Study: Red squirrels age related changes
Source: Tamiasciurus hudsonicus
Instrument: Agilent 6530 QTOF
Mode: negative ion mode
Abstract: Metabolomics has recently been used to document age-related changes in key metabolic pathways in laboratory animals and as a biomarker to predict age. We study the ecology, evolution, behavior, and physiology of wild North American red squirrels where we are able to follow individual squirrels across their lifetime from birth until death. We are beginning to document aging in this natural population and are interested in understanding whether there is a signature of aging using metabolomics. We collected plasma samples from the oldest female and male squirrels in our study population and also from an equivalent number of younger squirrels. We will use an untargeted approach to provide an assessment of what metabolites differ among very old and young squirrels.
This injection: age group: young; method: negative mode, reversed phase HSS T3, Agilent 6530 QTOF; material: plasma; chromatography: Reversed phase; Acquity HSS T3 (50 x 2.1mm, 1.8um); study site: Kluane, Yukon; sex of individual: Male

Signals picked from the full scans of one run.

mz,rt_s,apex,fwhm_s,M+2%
354.931,46,5.0e3,4,-
361.040,46,2.5e3,3,-
470.842,46,1.8e3,4,-
390.983,46,1.8e3,5,-
260.022,46,4.8e3,5,-
169.023,46,2.6e3,15,-
154.918,47,8.2e3,15,-
160.061,47,5.7e3,5,-
238.987,47,3.4e3,6,-
204.985,47,3.0e3,5,-
226.969,47,2.1e3,3,-
270.802,47,2.1e3,5,-
165.039,47,2.1e3,8,-
164.947,47,4.7e3,4,-
234.859,47,3.6e3,6,-
178.990,47,3.0e3,5,-
156.915,47,2.9e3,17,-
236.857,47,2.6e3,7,-
214.875,47,2.4e3,4,-
291.081,47,2.1e3,5,-
294.814,47,2.1e3,5,-
292.819,47,2.1e3,5,-
216.091,47,2.0e3,6,-
176.993,48,9.2e3,5,-
212.874,48,2.9e3,5,-
234.951,48,2.9e3,4,-
207.049,48,1.9e3,5,-
236.948,48,1.8e3,5,-
299.097,48,3.1e3,5,-
274.946,48,2.6e3,4,-
212.954,48,2.4e3,5,-
166.017,49,8.3e3,5,-
215.886,49,3.1e3,4,-
206.942,49,2.3e3,5,-
268.930,49,1.8e3,4,-
231.053,49,6.9e3,3,-
213.889,49,4.7e3,3,-
204.943,49,3.6e3,4,-
209.063,49,3.4e3,4,-
316.956,49,2.6e3,6,-
303.031,50,4.4e3,5,-
342.973,50,2.0e3,2,-
326.985,50,1.7e3,6,-
258.997,50,8.8e3,5,-
320.986,50,5.3e3,4,-
260.995,50,3.5e3,5,-
85.030,50,3.0e3,7,-
199.029,50,2.9e3,7,-
201.988,50,2.0e3,8,-
305.003,50,1.8e3,5,-
313.051,51,9.3e3,5,-
371.009,51,2.6e3,6,-
324.091,51,2.0e3,7,-
388.099,51,1.8e3,8,-
260.874,51,1.7e3,6,-
146.077,51,5.6e3,12,-
175.020,51,2.1e3,4,-
444.996,52,3.3e3,4,-
221.012,52,2.5e3,5,-
298.008,52,3.5e3,4,-
264.072,52,3.1e3,4,-
360.000,52,2.6e3,3,-
327.928,52,2.2e3,4,-
344.004,52,2.0e3,6,-
247.986,53,1.1e4,3,-
164.011,53,1.0e4,4,-
218.066,53,9.8e3,3,-
372.104,53,5.7e3,4,-
187.991,53,5.3e3,4,-
166.011,53,4.7e3,4,-
305.943,53,4.7e3,5,-
243.956,53,3.4e3,4,-
130.040,53,2.7e3,4,-
296.042,53,2.4e3,4,-
204.042,53,2.3e3,4,-
258.076,53,1.9e3,3,-
204.082,53,1.9e3,10,-
399.013,53,1.8e3,3,-
245.950,53,1.8e3,4,-
367.935,53,1.7e3,4,-
231.061,53,2.6e3,5,-
286.064,53,2.4e3,6,-
221.073,53,1.8e3,6,-
273.074,54,5.6e3,6,-
113.020,54,2.4e3,9,-
116.068,54,1.1e4,6,-
275.073,54,2.5e3,8,-
351.054,54,2.0e3,8,-
308.931,54,1.8e3,6,-
112.986,55,7.8e3,7,-
202.973,55,5.2e3,3,-
157.015,55,7.3e3,7,-
190.071,55,5.7e3,3,-
288.918,55,2.8e3,6,-
228.053,55,2.6e3,5,-
203.052,55,2.4e3,3,-
165.034,55,2.1e3,8,-
343.015,55,1.8e3,5,-
250.962,55,1.7e3,4,-
224.970,56,1.0e4,6,-
264.968,56,5.7e3,4,-
137.034,56,3.3e3,10,-
74.025,56,3.1e3,5,-
341.031,56,2.9e3,7,-
283.053,56,2.4e3,4,-
169.019,56,2.0e3,4,-
148.042,56,5.9e3,10,-
257.028,56,4.9e3,4,-
181.067,56,2.4e3,5,-
269.026,56,1.8e3,7,-
238.030,57,3.7e3,6,-
244.068,57,1.9e3,6,-
424.135,57,1.7e3,6,-
171.035,57,5.0e3,6,-
159.030,57,4.6e3,6,-
177.040,57,3.9e3,8,-
158.077,57,2.6e3,6,-
350.040,57,2.0e3,8,-
210.972,57,1.9e3,8,-
357.975,57,1.8e3,7,-
127.037,58,2.4e3,7,-
404.096,58,2.1e3,4,-
218.048,58,2.0e3,6,-
160.061,58,1.0e4,6,-
292.082,58,3.6e3,8,-
300.016,58,2.7e3,5,-
151.136,58,2.0e3,6,-
379.961,58,1.9e3,4,-
333.093,59,5.5e3,7,-
71.014,59,3.5e3,4,-
320.990,59,3.4e3,6,-
444.998,59,1.9e3,4,-
307.035,59,1.9e3,4,-
186.044,60,6.5e3,4,-
227.016,60,4.9e3,4,-
146.046,60,4.6e3,4,-
263.038,60,3.8e3,3,-
335.049,61,7.7e3,4,-
286.970,61,5.6e3,4,-
245.063,61,3.9e3,5,-
252.997,61,2.4e3,5,-
357.099,61,2.4e3,6,-
247.036,61,2.1e3,6,-
264.989,61,9.1e3,4,-
381.031,61,5.0e3,5,-
325.020,61,3.0e3,5,-
304.045,61,1.8e3,7,-
264.987,62,8.9e3,6,-
416.057,62,1.9e3,8,-
500.978,62,1.9e3,4,-
333.957,62,1.8e3,4,-
403.013,62,1.7e3,4,-
216.909,62,9.4e3,25,-
381.027,62,6.4e3,6,-
359.047,62,5.5e3,4,-
347.056,62,2.5e3,4,-
62.991,62,2.1e3,5,-
272.959,62,1.8e3,8,-
361.040,62,1.7e3,4,-
524.977,63,1.1e4,4,11
430.918,63,6.5e3,6,13
130.050,63,4.6e3,5,-
448.991,63,4.0e3,4,-
641.020,63,3.6e3,4,-
738.985,63,2.7e3,3,-
666.908,63,2.1e3,5,-
116.071,63,2.1e3,17,-
427.010,63,1.1e4,4,-
619.037,63,5.5e3,3,-
546.959,63,5.0e3,4,16
194.928,63,3.8e3,21,-
644.926,63,3.1e3,4,-
289.987,63,2.2e3,7,-
760.967,63,2.1e3,4,18
336.859,63,2.0e3,13,-
452.900,63,2.0e3,8,-
259.005,64,2.8e3,2,-
290.987,64,2.6e3,4,-
332.951,64,1.0e4,6,-
213.001,64,7.3e3,3,-
101.024,64,6.8e3,5,-
169.045,64,5.3e3,5,-
150.932,64,1.9e3,4,-
118.941,65,4.7e3,4,-
114.999,65,3.3e3,3,-
354.934,65,2.3e3,8,-
325.025,65,2.3e3,3,-
99.008,66,1.2e4,4,-
247.043,66,1.8e3,6,-
188.991,66,1.7e3,11,-
129.020,67,1.0e4,7,-
157.012,67,4.7e3,15,-
254.979,67,3.3e3,6,-
312.946,67,2.4e3,4,-
289.061,67,2.3e3,3,-
174.017,67,2.1e3,7,-
85.030,67,1.7e3,7,-
171.008,67,1.0e4,5,-
325.031,67,2.7e3,4,-
165.039,67,1.8e3,16,-
73.030,68,5.1e3,4,-
258.951,68,2.9e3,5,-
142.050,68,2.4e3,8,-
203.023,68,2.0e3,6,-
188.002,68,1.8e3,4,-
236.968,68,1.2e4,5,10
174.978,68,6.5e3,5,-
229.033,68,3.5e3,5,-
257.028,68,3.4e3,4,-
185.007,68,2.9e3,5,-
176.975,68,2.4e3,5,-
277.859,68,1.7e3,6,-
269.082,69,3.0e3,9,-
158.080,69,2.2e3,16,-
238.890,69,2.1e3,12,-
199.804,70,4.3e3,9,-
213.889,70,2.2e3,9,-
197.807,70,8.2e3,10,-
195.810,71,6.8e3,10,-
164.947,71,5.8e3,12,-
160.841,71,1.8e3,12,-
137.035,72,3.1e3,8,-
164.012,72,2.3e3,7,-
240.038,73,2.4e3,9,-
186.035,73,2.4e3,7,-
129.027,73,7.6e3,3,-
185.993,73,5.9e3,6,-
207.050,73,2.6e3,38,-
195.040,73,1.9e3,16,-
247.984,74,9.2e3,6,-
372.104,74,3.4e3,5,-
196.023,74,3.4e3,5,-
308.098,74,2.9e3,6,-
396.115,74,2.9e3,6,-
167.034,75,3.4e3,4,-
174.013,75,2.5e3,10,-
249.999,75,2.3e3,6,-
71.014,75,2.0e3,6,-
74.025,75,1.8e3,5,-
208.981,76,6.2e3,6,-
381.140,76,2.0e3,5,-
270.975,77,6.9e3,11,-
219.015,77,2.2e3,9,-
419.107,77,2.0e3,7,-
171.040,78,4.5e3,5,-
118.942,78,3.8e3,6,-
155.017,78,2.3e3,3,-
160.061,78,6.2e3,6,-
248.994,78,6.2e3,10,-
187.013,78,3.5e3,9,-
125.021,78,3.0e3,6,-
188.994,78,2.3e3,6,-
395.095,79,3.1e3,5,-
405.105,79,2.2e3,7,-
216.093,80,3.4e3,5,-
202.051,80,2.3e3,6,-
238.025,80,1.0e4,6,-
248.053,80,9.4e3,13,-
300.016,80,9.2e3,6,-
159.029,80,4.4e3,8,-
441.082,80,4.0e3,7,34
99.008,80,4.0e3,5,-
240.023,80,3.6e3,6,-
218.043,80,3.0e3,6,-
503.073,80,2.8e3,4,-
357.977,80,2.4e3,7,49
269.076,80,2.4e3,6,-
216.042,81,8.1e3,6,-
360.128,81,3.9e3,5,-
320.074,81,3.8e3,3,-
470.129,81,2.5e3,6,-
185.010,81,2.1e3,5,-
586.177,81,2.0e3,4,-
206.040,81,1.7e3,3,-
260.018,81,1.7e3,6,-
285.061,81,1.2e4,5,-
73.030,81,5.8e3,8,-
236.968,81,5.2e3,5,-
175.023,81,3.7e3,5,-
188.988,81,2.9e3,8,-
342.055,81,2.7e3,3,-
193.012,81,2.1e3,3,-
174.977,82,4.2e3,5,-
385.102,82,3.1e3,6,-
407.083,82,2.4e3,7,-
379.090,82,2.2e3,13,-
511.143,83,2.5e3,6,-
289.067,83,1.2e4,7,-
341.029,83,7.9e3,7,-
347.109,84,1.1e4,4,-
222.989,84,8.0e3,9,-
333.091,84,3.2e3,5,-
633.126,84,3.1e3,5,24
611.145,84,1.1e4,5,16
160.998,84,8.6e3,14,-
283.102,84,5.1e3,14,-
228.052,84,2.6e3,10,-
139.016,84,1.9e3,13,-
260.024,85,4.4e3,6,-
172.060,85,2.0e3,8,-
405.116,85,1.7e3,3,-
131.037,85,3.9e3,4,-
208.974,85,1.7e3,7,-
177.076,86,4.4e3,8,-
190.059,86,2.7e3,3,-
206.045,86,1.8e3,18,-
144.031,87,2.1e3,5,-
187.025,88,4.0e3,12,-
142.050,88,7.6e3,6,-
202.072,88,3.2e3,8,-
227.074,88,2.2e3,7,-
74.026,88,1.8e3,5,-
197.022,90,1.7e3,13,-
145.057,90,5.5e3,5,-
167.034,90,4.0e3,4,-
188.004,90,2.8e3,9,-
240.063,90,2.1e3,6,-
227.070,90,2.0e3,5,-
157.013,90,1.7e3,10,-
133.050,91,7.8e3,7,-
129.019,91,6.9e3,5,-
204.086,91,4.0e3,14,-
281.041,91,1.8e3,2,-
203.058,91,1.8e3,11,-
255.063,91,1.7e3,12,-
304.056,91,7.7e3,10,-
265.048,91,5.7e3,6,-
188.046,91,5.4e3,4,-
255.960,91,3.9e3,11,-
310.149,91,3.7e3,9,-
162.045,91,3.6e3,12,-
184.063,91,1.8e3,4,-
217.031,92,9.9e3,11,-
292.926,92,3.7e3,13,31
133.014,92,2.9e3,10,-
175.062,92,2.7e3,4,-
324.103,92,1.9e3,8,-
256.115,92,8.1e3,12,-
290.930,92,4.0e3,15,-
389.186,92,3.1e3,6,-
273.073,92,2.6e3,9,-
216.043,92,2.6e3,5,-
201.085,92,2.4e3,4,-
278.071,92,2.3e3,10,-
192.024,92,2.0e3,3,-
231.070,92,2.0e3,4,-
199.029,92,1.7e3,4,-
73.030,93,7.5e3,5,-
143.036,93,2.7e3,13,-
162.996,93,2.8e3,12,-
239.023,93,2.7e3,6,-
253.091,93,2.5e3,8,-
245.060,93,2.4e3,7,-
230.069,93,2.3e3,8,-
113.020,93,1.9e3,5,-
163.058,94,2.7e3,6,-
174.077,94,1.0e4,7,-
115.039,94,2.4e3,7,-
330.075,94,1.8e3,10,-
164.836,95,4.5e3,25,-
359.099,95,4.3e3,4,-
210.052,95,2.7e3,7,-
173.044,95,2.5e3,8,-
250.037,96,3.2e3,11,-
172.060,96,5.4e3,7,-
264.052,96,4.3e3,9,-
266.058,96,2.6e3,9,-
177.040,96,2.4e3,5,-
235.030,96,2.1e3,5,-
120.014,96,1.7e3,5,-
283.161,97,5.7e3,10,-
279.043,97,4.1e3,3,-
420.149,97,2.3e3,11,-
351.149,97,2.2e3,6,-
547.329,97,2.0e3,10,-
361.107,97,1.8e3,10,-
188.051,97,5.8e3,6,-
145.052,97,5.0e3,8,-
232.083,97,4.5e3,5,-
257.956,97,2.9e3,11,-
226.073,97,2.6e3,11,-
462.240,97,2.2e3,5,-
265.045,98,6.8e3,10,-
159.030,98,5.6e3,5,-
173.008,98,2.0e3,4,-
429.912,98,2.3e3,15,-
162.996,99,1.9e3,6,-
246.037,100,1.7e3,5,-
244.043,100,4.3e3,8,-
246.040,101,1.9e3,7,-
144.066,101,1.7e3,7,-
157.013,103,1.7e3,8,-
197.807,103,4.3e3,11,-
199.804,103,2.3e3,9,-
273.073,104,5.2e3,7,-
128.054,104,2.9e3,11,-
195.810,104,4.0e3,11,-
227.066,104,2.9e3,7,-
207.049,105,2.1e3,7,-
203.055,107,6.7e3,4,-
